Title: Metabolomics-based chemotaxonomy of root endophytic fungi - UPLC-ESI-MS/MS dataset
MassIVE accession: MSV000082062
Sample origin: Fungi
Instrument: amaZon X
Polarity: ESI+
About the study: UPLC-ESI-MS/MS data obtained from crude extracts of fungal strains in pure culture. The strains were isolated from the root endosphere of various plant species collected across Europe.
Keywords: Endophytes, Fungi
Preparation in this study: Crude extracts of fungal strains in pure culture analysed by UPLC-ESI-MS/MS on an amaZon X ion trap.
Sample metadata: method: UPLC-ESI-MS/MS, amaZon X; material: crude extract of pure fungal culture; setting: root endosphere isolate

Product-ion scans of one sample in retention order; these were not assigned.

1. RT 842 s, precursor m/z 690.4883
{210.1684, 2}, {218.0951, 7}, {232.1250, 12}, {236.1007, 2}, {250.1154, 4}, {296.2841, 3}, {336.1673, 39}, {337.1291, 5}, {350.1524, 100}, {351.1533, 13}, {352.2155, 6}, {354.1444, 4}, {368.1531, 9}, {463.2256, 26}, {464.2241, 5}, {477.2309, 12}, {563.3028, 68}, {564.2495, 21}, {565.2448, 2}, {576.2269, 2}, {577.2635, 54}, {578.2433, 7}, {579.2671, 4}, {645.3280, 2}, {670.4599, 3}, {671.2864, 2}, {672.3621, 2}, {688.3831, 10}

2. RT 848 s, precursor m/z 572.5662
{296.3100, 12}, {338.3271, 19}, {339.3643, 5}, {352.2586, 2}, {362.3456, 6}, {380.3560, 100}, {381.3362, 26}, {382.3280, 4}, {514.5034, 7}, {552.4660, 1}, {553.3898, 1}, {554.2988, 2}, {556.2766, 1}

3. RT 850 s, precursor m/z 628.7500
{290.0413, 7}, {296.3462, 100}, {297.3047, 22}, {300.0569, 4}, {313.9658, 5}, {314.3372, 77}, {315.3165, 21}, {317.1900, 4}, {332.1832, 4}, {489.3318, 4}, {552.3842, 5}, {553.3569, 7}, {568.3698, 38}, {582.2114, 4}, {584.4053, 7}, {592.5623, 12}, {593.5168, 9}, {594.3600, 5}, {596.3342, 30}, {597.2643, 11}, {598.3584, 19}, {608.5277, 5}, {609.3077, 18}, {610.5048, 39}, {611.4841, 29}, {612.2534, 48}, {618.4582, 6}, {626.3577, 5}

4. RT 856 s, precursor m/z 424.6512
{128.1031, 1}, {172.0902, 1}, {296.3669, 10}, {338.3448, 2}, {340.4204, 2}, {350.3506, 11}, {351.3983, 6}, {352.3808, 3}, {360.3876, 4}, {364.3493, 1}, {378.4118, 2}, {388.3878, 2}, {394.3760, 2}, {396.3613, 4}, {397.3983, 1}, {406.3759, 100}, {407.3816, 29}, {408.3991, 6}

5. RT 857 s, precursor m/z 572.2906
{205.0186, 3}, {229.0654, 8}, {230.9596, 5}, {247.0495, 9}, {256.0715, 5}, {257.0289, 29}, {258.1109, 6}, {259.0552, 6}, {274.1100, 4}, {295.2391, 4}, {296.2456, 22}, {297.3292, 6}, {324.3114, 29}, {325.3219, 9}, {338.3698, 7}, {371.1366, 4}, {380.3314, 37}, {381.3125, 8}, {509.3546, 4}, {514.5239, 21}, {543.3297, 4}, {552.3552, 100}, {553.3418, 44}, {554.2765, 9}, {554.5166, 5}, {555.2932, 4}, {563.2269, 4}, {564.3068, 4}

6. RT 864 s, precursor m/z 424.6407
{128.0792, 2}, {296.3451, 13}, {297.3212, 4}, {350.3764, 9}, {351.3492, 8}, {352.3495, 5}, {353.3775, 1}, {360.3309, 4}, {364.4078, 3}, {365.3497, 1}, {378.3631, 4}, {388.3003, 1}, {389.3017, 1}, {394.3247, 2}, {396.3679, 4}, {397.4012, 2}, {405.3617, 3}, {406.3730, 100}, {407.3855, 36}, {408.3640, 5}

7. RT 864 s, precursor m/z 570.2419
{229.0717, 5}, {230.9608, 5}, {233.0365, 4}, {241.1511, 3}, {247.0024, 6}, {256.0463, 10}, {257.0375, 55}, {258.0543, 12}, {259.1248, 4}, {271.9934, 6}, {274.0108, 6}, {292.3641, 6}, {294.3381, 7}, {296.3427, 32}, {297.2939, 7}, {300.0627, 3}, {324.2998, 35}, {325.2205, 3}, {451.2911, 7}, {452.3155, 4}, {493.3930, 4}, {494.3186, 5}, {526.3513, 4}, {527.3462, 3}, {550.3843, 36}, {551.3768, 20}, {552.3598, 100}, {553.3634, 34}

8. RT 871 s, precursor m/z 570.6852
{181.0461, 1}, {197.0350, 1}, {201.0125, 2}, {210.9927, 1}, {229.0503, 4}, {231.0016, 2}, {247.0814, 3}, {255.0560, 2}, {256.0553, 3}, {257.0859, 31}, {258.0095, 7}, {259.0502, 10}, {270.0139, 3}, {274.1212, 3}, {282.2170, 1}, {296.3363, 21}, {297.3651, 3}, {300.0504, 2}, {312.3869, 2}, {314.3305, 1}, {315.2186, 1}, {324.3412, 32}, {325.3002, 5}, {550.3931, 2}, {552.3685, 100}, {553.3818, 33}, {554.3009, 6}, {554.4776, 2}

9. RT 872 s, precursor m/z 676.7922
{218.0953, 13}, {219.1092, 2}, {232.1124, 6}, {236.1968, 3}, {250.0718, 3}, {336.1488, 78}, {337.1355, 15}, {338.1981, 3}, {350.1928, 51}, {351.1816, 7}, {352.1410, 2}, {354.2162, 8}, {368.2229, 5}, {376.2383, 1}, {449.2386, 12}, {450.2847, 4}, {463.2678, 27}, {464.2159, 3}, {465.3097, 2}, {481.2427, 2}, {549.2779, 40}, {550.2480, 10}, {551.2289, 2}, {563.2765, 100}, {564.2275, 25}, {565.2579, 4}, {632.5833, 1}, {656.6465, 5}

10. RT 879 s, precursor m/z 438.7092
{139.9167, 3}, {140.1366, 4}, {142.0930, 4}, {160.0522, 17}, {212.0979, 3}, {240.2433, 7}, {280.2348, 5}, {294.3187, 8}, {295.2275, 3}, {296.3255, 100}, {297.3569, 28}, {298.2756, 7}, {308.2065, 2}, {322.3209, 17}, {323.3513, 3}, {324.3372, 3}, {350.2998, 6}, {354.3113, 3}, {374.3231, 3}, {375.4124, 3}, {380.2325, 3}, {392.3207, 98}, {393.3226, 18}, {394.4148, 3}, {420.3891, 45}, {421.3112, 11}, {421.4718, 5}, {422.4371, 4}

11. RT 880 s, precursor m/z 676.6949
{218.0810, 14}, {232.0768, 8}, {236.1324, 4}, {250.0681, 3}, {336.1590, 85}, {337.1122, 15}, {338.0907, 2}, {350.1810, 47}, {351.1553, 13}, {352.1667, 3}, {354.1623, 9}, {355.1631, 2}, {356.1166, 1}, {368.2271, 4}, {449.2392, 12}, {450.2384, 2}, {463.2656, 30}, {464.2732, 9}, {467.2059, 2}, {549.2687, 38}, {550.2932, 7}, {551.1772, 2}, {563.2828, 100}, {564.2628, 21}, {565.2673, 5}, {576.4066, 2}, {592.2910, 4}, {593.4248, 2}

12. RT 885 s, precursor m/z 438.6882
{154.0531, 6}, {159.9299, 7}, {199.2123, 6}, {240.1991, 6}, {244.1156, 6}, {296.3516, 100}, {297.2431, 9}, {314.3855, 7}, {322.2308, 13}, {338.3068, 30}, {339.7716, 5}, {340.1884, 10}, {366.3051, 7}, {377.1842, 5}, {392.0914, 7}, {392.3293, 46}, {393.3214, 21}, {394.2506, 5}, {395.4281, 5}, {405.8971, 11}, {410.3242, 10}, {412.3028, 10}, {419.2277, 6}, {420.3258, 86}, {420.9049, 7}, {421.2784, 5}, {421.4969, 8}, {422.3640, 11}
